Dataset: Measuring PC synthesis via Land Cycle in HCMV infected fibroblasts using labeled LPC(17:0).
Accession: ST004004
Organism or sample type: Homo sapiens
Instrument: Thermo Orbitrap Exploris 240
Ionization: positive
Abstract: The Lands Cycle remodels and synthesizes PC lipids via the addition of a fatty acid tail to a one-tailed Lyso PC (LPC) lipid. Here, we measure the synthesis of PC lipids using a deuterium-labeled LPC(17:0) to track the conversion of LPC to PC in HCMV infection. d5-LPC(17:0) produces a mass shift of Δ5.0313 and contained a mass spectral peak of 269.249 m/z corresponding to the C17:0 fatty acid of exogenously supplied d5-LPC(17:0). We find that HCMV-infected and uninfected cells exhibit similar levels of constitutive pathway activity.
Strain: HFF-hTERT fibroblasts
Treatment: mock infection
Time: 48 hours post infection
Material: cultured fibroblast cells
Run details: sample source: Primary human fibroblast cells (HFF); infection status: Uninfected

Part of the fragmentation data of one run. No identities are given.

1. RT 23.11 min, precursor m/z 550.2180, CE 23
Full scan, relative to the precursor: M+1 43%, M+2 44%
strong (>30%): 68.5583 136.3797 160.0380 203.0706 248.0226 260.3461

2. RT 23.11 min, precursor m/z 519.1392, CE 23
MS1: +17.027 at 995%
strong (>30%): 62.0536 77.0295 97.8543 108.1010 181.1141 196.0079 207.0135 219.9833 281.0515

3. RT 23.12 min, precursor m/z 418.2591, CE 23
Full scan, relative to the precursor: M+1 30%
strong (>30%): 106.8805 136.9864 152.8873 202.0658 208.0215 344.9242 370.1627 402.9848

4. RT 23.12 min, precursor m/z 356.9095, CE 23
strong (>30%): 98.9489 202.0890 287.0062 301.0961

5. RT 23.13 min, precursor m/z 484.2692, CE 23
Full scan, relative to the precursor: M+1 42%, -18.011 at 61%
strong (>30%): 88.9421 93.1119 169.1830 169.9864 178.0410 287.2893 345.0320 426.9416 484.2730

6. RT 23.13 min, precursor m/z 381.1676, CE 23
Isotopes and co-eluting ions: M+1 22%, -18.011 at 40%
strong (>30%): 381.1673
medium (5-30%): 64.9654 258.1203 297.1252

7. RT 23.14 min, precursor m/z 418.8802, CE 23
strong (>30%): 56.9048 57.0559 93.8710 111.9219 141.0857 170.9535 189.0418 198.2001 230.9927 402.0983

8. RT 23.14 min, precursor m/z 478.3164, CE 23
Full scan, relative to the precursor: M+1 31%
strong (>30%): 59.0673 110.8928 117.1320 292.0058 397.7172 441.6525

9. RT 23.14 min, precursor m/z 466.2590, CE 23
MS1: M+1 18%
strong (>30%): 202.0891 235.1531 253.1937 340.3927

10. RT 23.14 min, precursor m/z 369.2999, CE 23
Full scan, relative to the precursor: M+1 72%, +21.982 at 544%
strong (>30%): 369.3001
medium (5-30%): 89.1357 118.1727 127.1121 134.7126 140.5184 146.6293 167.2565 202.6325 246.4251

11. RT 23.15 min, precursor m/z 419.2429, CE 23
strong (>30%): 52.4581 56.2255 56.5153 74.8469 75.5580 92.8018 113.1308 143.7334 146.8513 207.6786

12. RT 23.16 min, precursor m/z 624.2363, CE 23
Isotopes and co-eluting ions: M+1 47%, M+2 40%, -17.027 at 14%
strong (>30%): 78.0057 105.8487 192.8062 235.0239 239.0954 336.2027 369.1233 437.1797 480.9991

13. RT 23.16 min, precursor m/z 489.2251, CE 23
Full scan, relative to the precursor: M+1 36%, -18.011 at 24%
strong (>30%): 489.2254
medium (5-30%): 93.1204 156.8242 238.9378 400.9842 477.5030

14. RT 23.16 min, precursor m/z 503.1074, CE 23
strong (>30%): 299.0616 415.0375
medium (5-30%): 118.0693 122.8633 149.0448 213.0830 281.0519 345.8888 423.6908

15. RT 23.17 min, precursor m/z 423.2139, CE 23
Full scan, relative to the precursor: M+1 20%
strong (>30%): 423.2142
medium (5-30%): 56.5563 63.5279 71.9342 73.5296 77.5696 78.3560 186.6951 306.9761

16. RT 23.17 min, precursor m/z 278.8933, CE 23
strong (>30%): 50.9273 58.0611 58.9904 92.1075 188.1787

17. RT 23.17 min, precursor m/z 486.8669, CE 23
strong (>30%): 57.2846 57.9997 66.1454 97.4875 125.2249 134.6842 252.9232 262.4418 296.6352 328.5806

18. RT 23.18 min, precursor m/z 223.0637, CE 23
strong (>30%): 203.0858 223.0635
medium (5-30%): 64.8537 67.1683 69.6222 71.2467 76.3820 208.6646

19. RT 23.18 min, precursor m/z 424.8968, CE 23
strong (>30%): 50.0628 74.9922 107.0584 227.8200 259.2546 273.8104 308.1559 356.8491 358.9147 398.8932

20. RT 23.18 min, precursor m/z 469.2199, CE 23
strong (>30%): 469.2202
medium (5-30%): 89.0772 147.8254 251.0925

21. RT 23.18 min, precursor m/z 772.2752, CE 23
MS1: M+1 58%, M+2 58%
strong (>30%): 80.9481 85.9986 107.9671 369.1217 409.9792 426.6650

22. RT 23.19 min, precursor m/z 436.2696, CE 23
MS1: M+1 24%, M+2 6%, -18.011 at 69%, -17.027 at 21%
strong (>30%): 85.0322 107.0698 121.9072 133.9468 146.1236 299.1409 341.1031 351.0781 417.7207

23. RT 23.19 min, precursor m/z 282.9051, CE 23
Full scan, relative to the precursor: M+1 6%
strong (>30%): 54.9785 56.0067 87.0736 104.9655 125.0848 132.9705 234.1699 235.9746

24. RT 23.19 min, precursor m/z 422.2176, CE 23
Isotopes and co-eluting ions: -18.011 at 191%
strong (>30%): 57.0728 76.9900 184.9924 185.0039 356.8357 408.7078

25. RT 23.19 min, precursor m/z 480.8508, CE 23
strong (>30%): 104.0236 127.0145 202.1375 250.0184 415.3851

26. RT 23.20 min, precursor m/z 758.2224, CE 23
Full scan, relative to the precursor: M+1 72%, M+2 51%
strong (>30%): 281.0509 299.0614 355.0695 359.0282 415.0362 429.0883 503.1065
medium (5-30%): 221.0841 225.0431 239.0949

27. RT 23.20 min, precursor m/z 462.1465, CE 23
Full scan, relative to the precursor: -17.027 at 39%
strong (>30%): 56.9445 58.0161 65.0701 133.8886 255.9408 434.7290

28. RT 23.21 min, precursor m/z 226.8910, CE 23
strong (>30%): 79.0939 83.9693 89.0404 214.1502 226.8907

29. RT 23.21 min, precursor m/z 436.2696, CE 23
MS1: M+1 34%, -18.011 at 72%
strong (>30%): 50.1848 58.1528 59.3067 62.6046 65.5588 84.6302 126.7697 202.0891 210.7196 395.6471

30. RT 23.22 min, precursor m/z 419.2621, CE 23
strong (>30%): 68.0364 105.9017 177.2282 190.9110 198.0111 245.0208 253.7584

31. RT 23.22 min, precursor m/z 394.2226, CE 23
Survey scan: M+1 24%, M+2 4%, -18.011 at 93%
strong (>30%): 53.9521 69.8895 82.0661 212.0650 279.0178

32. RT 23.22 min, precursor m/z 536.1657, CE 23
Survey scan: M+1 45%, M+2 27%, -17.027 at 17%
strong (>30%): 281.0508 299.0615 415.0356 503.1076
medium (5-30%): 143.8141

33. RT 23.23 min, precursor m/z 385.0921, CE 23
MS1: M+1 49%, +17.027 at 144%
strong (>30%): 385.0910
medium (5-30%): 55.7861 66.2853 69.6424 83.9532 87.2880 91.3256 95.1138

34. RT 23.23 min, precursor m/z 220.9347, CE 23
strong (>30%): 90.9766
medium (5-30%): 123.0689 126.8455 202.0657 202.0891

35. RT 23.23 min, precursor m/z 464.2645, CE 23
strong (>30%): 74.1811 75.8441 89.9609 199.2619 210.8076 394.6066

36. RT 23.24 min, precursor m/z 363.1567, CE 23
strong (>30%): 363.1563
medium (5-30%): 65.0487 152.9331 161.9983 182.1837 233.0541 294.8789

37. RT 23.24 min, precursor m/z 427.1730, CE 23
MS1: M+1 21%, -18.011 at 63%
strong (>30%): 427.1716
medium (5-30%): 71.0565 171.8914 234.7690 262.9153 368.0081

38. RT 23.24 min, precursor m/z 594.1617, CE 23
strong (>30%): 106.0994 195.8196 202.0658 340.8540 383.2189 435.6503

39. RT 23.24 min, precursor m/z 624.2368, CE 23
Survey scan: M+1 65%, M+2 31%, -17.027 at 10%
strong (>30%): 73.9886 128.8825 175.1891 202.0891 329.1290 403.3694 447.9724

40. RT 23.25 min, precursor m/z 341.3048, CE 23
strong (>30%): 173.0960 202.0891 341.3055
medium (5-30%): 52.0809 53.9195 80.9479 179.2187 211.9946

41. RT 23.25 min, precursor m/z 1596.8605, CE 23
strong (>30%): 199.2008 202.0890 222.9653 277.8044 317.0053 324.3614 561.0078 641.5297 729.2456 1121.8118

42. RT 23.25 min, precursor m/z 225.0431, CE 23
strong (>30%): 225.0429
medium (5-30%): 139.9638

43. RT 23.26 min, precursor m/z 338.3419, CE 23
strong (>30%): 202.0890 338.3414
medium (5-30%): 76.9151 104.9543 144.9238 298.0937 313.8138

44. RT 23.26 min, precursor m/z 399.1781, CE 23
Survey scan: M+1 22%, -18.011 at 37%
strong (>30%): 399.1777
weak (<5%): 79.1135 109.9833 256.2428 295.8974

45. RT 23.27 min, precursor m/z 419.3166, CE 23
strong (>30%): 84.9108 117.0660 221.1038 251.9478 300.3727 355.0052

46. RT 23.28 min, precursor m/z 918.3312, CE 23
strong (>30%): 210.9877 223.2305 230.9007 286.2219 680.2333 680.3235 732.1756

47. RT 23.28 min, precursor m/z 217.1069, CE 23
strong (>30%): 155.0702 217.1068
medium (5-30%): 67.0570 67.9586 90.0495 142.0067 188.0415

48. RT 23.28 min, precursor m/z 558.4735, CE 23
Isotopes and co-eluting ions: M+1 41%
strong (>30%): 63.0293 81.9072 101.8907 102.9166 295.7216 345.0864 439.0502

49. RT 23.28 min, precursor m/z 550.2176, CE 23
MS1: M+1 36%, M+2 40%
strong (>30%): 167.9872 227.1028 265.8096 280.2677

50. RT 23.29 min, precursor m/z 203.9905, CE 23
strong (>30%): 203.9904
medium (5-30%): 48.9553 68.9730 70.0119 100.0615

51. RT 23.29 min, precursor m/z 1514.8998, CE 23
strong (>30%): 202.0891 640.2891 642.8914 711.9760 746.7926 760.7309 861.1292

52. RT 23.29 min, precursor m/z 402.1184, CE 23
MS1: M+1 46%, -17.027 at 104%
strong (>30%): 98.1118 139.0960 182.7881 205.1615 274.0374 311.0595 354.6868

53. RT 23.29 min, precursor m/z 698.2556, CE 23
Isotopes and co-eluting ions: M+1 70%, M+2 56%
strong (>30%): 86.8788 86.8920 176.1957 188.1763 221.0841 239.0950 295.1033 339.1626 369.1213 614.8284

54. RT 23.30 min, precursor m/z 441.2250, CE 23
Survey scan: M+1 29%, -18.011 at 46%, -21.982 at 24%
strong (>30%): 441.2248
weak (<5%): 59.0498 62.9103 81.8744 148.9864 152.9859 157.0125 394.9140 432.7505

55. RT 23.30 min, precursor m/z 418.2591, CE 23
strong (>30%): 51.6455 55.4296 56.3896 65.5519 78.4802 82.7002 85.4432 282.9049 350.3380 350.8920

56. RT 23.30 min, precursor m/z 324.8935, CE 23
strong (>30%): 115.0306 134.1447 148.0273 296.9603 297.9298

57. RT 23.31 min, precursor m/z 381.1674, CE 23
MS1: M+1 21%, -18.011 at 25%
strong (>30%): 381.1671
medium (5-30%): 52.0467 54.0654 86.8953 88.9922 162.8162

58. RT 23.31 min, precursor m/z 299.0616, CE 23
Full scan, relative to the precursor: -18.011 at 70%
strong (>30%): 51.0057 94.1157 165.1830 168.1909 225.1276 233.1384 233.8579

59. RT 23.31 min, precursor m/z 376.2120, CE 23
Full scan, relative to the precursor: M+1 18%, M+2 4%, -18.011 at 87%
strong (>30%): 86.9594 91.9267 115.8385 136.9053 141.0396 168.0682

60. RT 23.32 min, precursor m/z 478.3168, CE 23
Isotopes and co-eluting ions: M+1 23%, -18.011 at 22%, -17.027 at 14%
strong (>30%): 69.9401 141.0005 219.9483 266.7885 295.1356

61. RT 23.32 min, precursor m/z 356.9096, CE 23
strong (>30%): 146.0559 159.1218 255.0413 259.1787 287.0066 328.7210

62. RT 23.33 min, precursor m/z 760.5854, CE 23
strong (>30%): 184.0737 281.0516 299.0613 300.0626 301.0582 355.0711 417.0352 429.0906 431.0874 505.1040

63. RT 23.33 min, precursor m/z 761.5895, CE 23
strong (>30%): 107.9669 299.0626 300.0634 301.0593 416.0359 418.0352 430.0891 431.0862 505.1033 532.0490

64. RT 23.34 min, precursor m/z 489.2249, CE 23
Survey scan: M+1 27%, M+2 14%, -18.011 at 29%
strong (>30%): 489.2254
medium (5-30%): 103.9407 150.1711 173.0964 277.9471 295.1963 341.2952 353.7943 357.4136

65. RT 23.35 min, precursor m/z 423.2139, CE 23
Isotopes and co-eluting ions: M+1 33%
strong (>30%): 423.2138
medium (5-30%): 56.0793 58.0175 218.0083 326.9630 372.1156

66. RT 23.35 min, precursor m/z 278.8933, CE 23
strong (>30%): 54.4508 75.8001 76.2227 84.3621 93.0304 94.5070 124.7580 133.3736 179.2640 238.6055

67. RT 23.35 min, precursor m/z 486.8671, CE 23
strong (>30%): 61.9581 87.8912 135.0312 166.8521 206.1990 233.2294 239.9519 345.1205 366.4131 383.7694

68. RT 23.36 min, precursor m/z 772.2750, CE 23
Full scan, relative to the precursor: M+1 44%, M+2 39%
strong (>30%): 80.9481 100.9740 294.3170 299.0617 329.2733 340.2450

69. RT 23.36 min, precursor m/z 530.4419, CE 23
strong (>30%): 72.0088 103.8855 104.0141 183.1667 356.9338

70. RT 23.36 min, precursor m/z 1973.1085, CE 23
strong (>30%): 181.2705 188.1135 199.3008 202.0890 235.6319 357.6871 523.7482 887.9887 984.4666 1361.8979

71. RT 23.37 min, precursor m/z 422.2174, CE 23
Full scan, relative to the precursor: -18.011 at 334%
strong (>30%): 51.9118 80.0671 152.1646 159.8373 222.9689 232.0599 347.4163 382.3737 398.9418

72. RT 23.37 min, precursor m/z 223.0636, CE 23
strong (>30%): 223.0632
medium (5-30%): 104.0091 120.8398 176.7906 182.9279

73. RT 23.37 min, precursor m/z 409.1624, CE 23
strong (>30%): 409.1607
medium (5-30%): 68.0189 74.9118 87.9737 120.0571 128.1033

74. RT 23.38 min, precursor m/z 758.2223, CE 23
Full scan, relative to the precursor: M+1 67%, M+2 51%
strong (>30%): 281.0509 299.0616 355.0699 359.0287 415.0359 429.0889 503.1075
medium (5-30%): 167.0555 239.0952 341.0188

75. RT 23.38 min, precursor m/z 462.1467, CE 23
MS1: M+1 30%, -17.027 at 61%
strong (>30%): 55.0484 80.0154 83.0353 125.0832 207.1193 221.7936 272.9927 350.6878 372.9191 422.9273

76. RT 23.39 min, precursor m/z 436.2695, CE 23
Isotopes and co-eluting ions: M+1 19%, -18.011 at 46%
strong (>30%): 53.0772 121.1468 162.0690 243.8139 261.2517

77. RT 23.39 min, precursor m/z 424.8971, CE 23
strong (>30%): 123.0554 132.1320 157.9935 187.7891 276.9455 355.2250 356.8494 357.8876

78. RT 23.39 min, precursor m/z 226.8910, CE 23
strong (>30%): 76.6677 81.4565 90.9766 108.2827 113.9429 114.6484 172.7129 226.8914

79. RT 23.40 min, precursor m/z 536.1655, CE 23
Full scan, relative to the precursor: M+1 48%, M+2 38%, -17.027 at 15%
strong (>30%): 299.0613 415.0362 503.1062
medium (5-30%): 59.0386 68.0171 97.0186 120.8701 155.8441 281.0514 483.2878

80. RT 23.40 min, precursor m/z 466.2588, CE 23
strong (>30%): 69.0277 155.8859 164.9191 175.8321 228.2770 380.1465

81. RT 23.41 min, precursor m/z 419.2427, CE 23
strong (>30%): 58.0798 107.9951 149.9084 197.7792 202.0658 250.8844 265.9081 350.8905

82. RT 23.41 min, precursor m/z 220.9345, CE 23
strong (>30%): 90.9767
medium (5-30%): 54.0362

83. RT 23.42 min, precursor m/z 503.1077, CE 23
strong (>30%): 281.0508 299.0616 415.0353
medium (5-30%): 100.9604 113.9734 140.0256 149.0452 167.0553 320.8501 359.0271

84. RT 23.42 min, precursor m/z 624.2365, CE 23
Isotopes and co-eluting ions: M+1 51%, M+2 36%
strong (>30%): 67.0086 91.0208 94.9314 111.9587 239.0949 290.0826 295.1027 453.4729 493.0898 519.4498

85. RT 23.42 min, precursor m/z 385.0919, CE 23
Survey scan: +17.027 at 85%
strong (>30%): 385.0917
medium (5-30%): 67.9766 79.9511 84.0110

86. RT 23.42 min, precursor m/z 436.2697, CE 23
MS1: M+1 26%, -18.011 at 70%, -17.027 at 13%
strong (>30%): 50.5244 53.6510 61.7007 64.4195 65.4644 65.6009 76.7504 111.1289 146.2477 285.9813

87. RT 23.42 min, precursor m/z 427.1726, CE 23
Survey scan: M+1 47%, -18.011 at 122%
strong (>30%): 427.1726
medium (5-30%): 106.1060 202.0657 225.7373 306.6839 319.3029 371.3159 414.0735

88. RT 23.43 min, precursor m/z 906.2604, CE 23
strong (>30%): 107.9668 147.1330 256.8267 299.0625 355.0701 422.0670

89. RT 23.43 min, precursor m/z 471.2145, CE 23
strong (>30%): 184.8886 191.1345 304.9203 471.2139
medium (5-30%): 382.8449

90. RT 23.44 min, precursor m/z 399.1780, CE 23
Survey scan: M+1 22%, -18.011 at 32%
strong (>30%): 399.1777
weak (<5%): 90.9651 103.9905 194.9885 202.0658 218.9665

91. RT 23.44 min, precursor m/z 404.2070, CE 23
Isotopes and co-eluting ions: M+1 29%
strong (>30%): 142.8876 161.0480 264.8576 284.0716 327.1720 385.4430

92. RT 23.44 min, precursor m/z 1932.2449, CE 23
strong (>30%): 202.0657 202.0889 410.3037 512.4775 858.8992 985.5709 1025.4827 1375.6953 1444.8372 1748.5891

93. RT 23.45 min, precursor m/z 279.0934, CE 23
strong (>30%): 58.0754 158.8728 279.0938
medium (5-30%): 67.9534

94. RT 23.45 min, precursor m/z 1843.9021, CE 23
strong (>30%): 205.6916 230.1620 300.6319 307.2065 419.4786 464.7945 1781.4471

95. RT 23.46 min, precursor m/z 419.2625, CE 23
strong (>30%): 135.8991 135.9572 174.1863 184.1248 282.9048 350.8910

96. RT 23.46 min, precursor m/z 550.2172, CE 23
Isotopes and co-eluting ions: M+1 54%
strong (>30%): 202.0658 218.2238 337.1855 388.3013 442.5071

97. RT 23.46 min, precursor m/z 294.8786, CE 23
strong (>30%): 52.0585 164.9201 261.1954 276.9330

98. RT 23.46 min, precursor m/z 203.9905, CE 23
strong (>30%): 202.0891 203.9905
medium (5-30%): 79.9189 88.8840 177.1127

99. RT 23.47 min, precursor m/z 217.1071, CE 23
strong (>30%): 217.1086
medium (5-30%): 107.8557

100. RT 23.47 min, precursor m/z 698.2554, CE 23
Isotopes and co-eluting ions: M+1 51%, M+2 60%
strong (>30%): 221.0847 239.0945 295.1028 369.1219
medium (5-30%): 226.1101 276.2380 330.3171 360.3913 549.5244 559.2095

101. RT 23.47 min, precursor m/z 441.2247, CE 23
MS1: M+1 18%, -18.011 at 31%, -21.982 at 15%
strong (>30%): 441.2248
weak (<5%): 55.1611 59.6871 60.4286 60.9859 89.3169 119.1971 169.4689 219.2858

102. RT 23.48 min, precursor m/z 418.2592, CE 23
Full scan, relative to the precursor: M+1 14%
strong (>30%): 64.9736 121.0300 180.1524 206.9561 232.0486 247.0297 275.7753 312.7741 350.8935

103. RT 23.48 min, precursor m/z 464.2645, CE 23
strong (>30%): 51.9104 130.8232 202.0890 264.0742 431.1329

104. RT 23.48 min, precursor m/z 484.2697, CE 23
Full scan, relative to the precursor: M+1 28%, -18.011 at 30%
strong (>30%): 74.1091 75.9730 124.8374 202.0891 251.1955 424.8416 462.8055 484.2742

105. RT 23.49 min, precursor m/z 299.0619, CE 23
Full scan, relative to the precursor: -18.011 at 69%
strong (>30%): 61.9021 72.0910 72.9523 83.9499 91.8574 139.9798 145.1464 182.1862 225.1273 299.0609

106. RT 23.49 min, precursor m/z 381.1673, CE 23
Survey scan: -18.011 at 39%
strong (>30%): 381.1671
medium (5-30%): 54.0327 68.0898 86.9947 88.9017 98.0949 342.0890 369.7401

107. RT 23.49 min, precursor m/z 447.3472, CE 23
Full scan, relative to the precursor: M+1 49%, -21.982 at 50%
strong (>30%): 70.0525 84.0123 86.9478 153.8900 302.0521

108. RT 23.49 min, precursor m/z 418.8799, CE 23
strong (>30%): 125.0245 129.0010 168.1153 198.9776 257.8228 350.8937

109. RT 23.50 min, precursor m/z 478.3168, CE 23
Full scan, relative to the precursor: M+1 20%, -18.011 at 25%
strong (>30%): 52.9510 87.0564 88.9781 119.8567 175.9777 178.9203 246.7229 351.9242 385.9563

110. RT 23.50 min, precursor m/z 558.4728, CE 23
strong (>30%): 122.1406 202.0256 353.1078 356.0692 521.1522 532.6926

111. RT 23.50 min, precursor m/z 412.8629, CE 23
strong (>30%): 73.9204 90.0915 106.8841 119.1385 202.0891 252.1525 335.9470

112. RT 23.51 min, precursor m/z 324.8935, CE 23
strong (>30%): 64.9773 98.0160 104.1448 123.9947 139.1839 202.0891 256.9063

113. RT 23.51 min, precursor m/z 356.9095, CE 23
strong (>30%): 51.2539 53.9930 54.7630 54.8284 63.8762 89.9759 141.6782 161.4805 217.3599

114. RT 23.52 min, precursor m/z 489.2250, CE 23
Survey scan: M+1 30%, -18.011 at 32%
strong (>30%): 489.2257
medium (5-30%): 55.9559 216.9533 305.6729 322.0195 438.9351 456.0255

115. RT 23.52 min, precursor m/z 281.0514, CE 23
strong (>30%): 105.0042 107.8576 115.0915 201.9225 281.0495

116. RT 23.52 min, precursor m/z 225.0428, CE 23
strong (>30%): 119.8956 121.0283 225.0427

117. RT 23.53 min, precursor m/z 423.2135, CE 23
strong (>30%): 423.2140
medium (5-30%): 100.8954 117.9062 132.8802 194.0439 202.0659 209.1157 297.8800 314.6861

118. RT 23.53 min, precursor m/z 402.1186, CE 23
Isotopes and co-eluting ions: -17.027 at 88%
strong (>30%): 83.0512 104.9276 144.8916 177.7805 219.8266 350.0324 367.1253
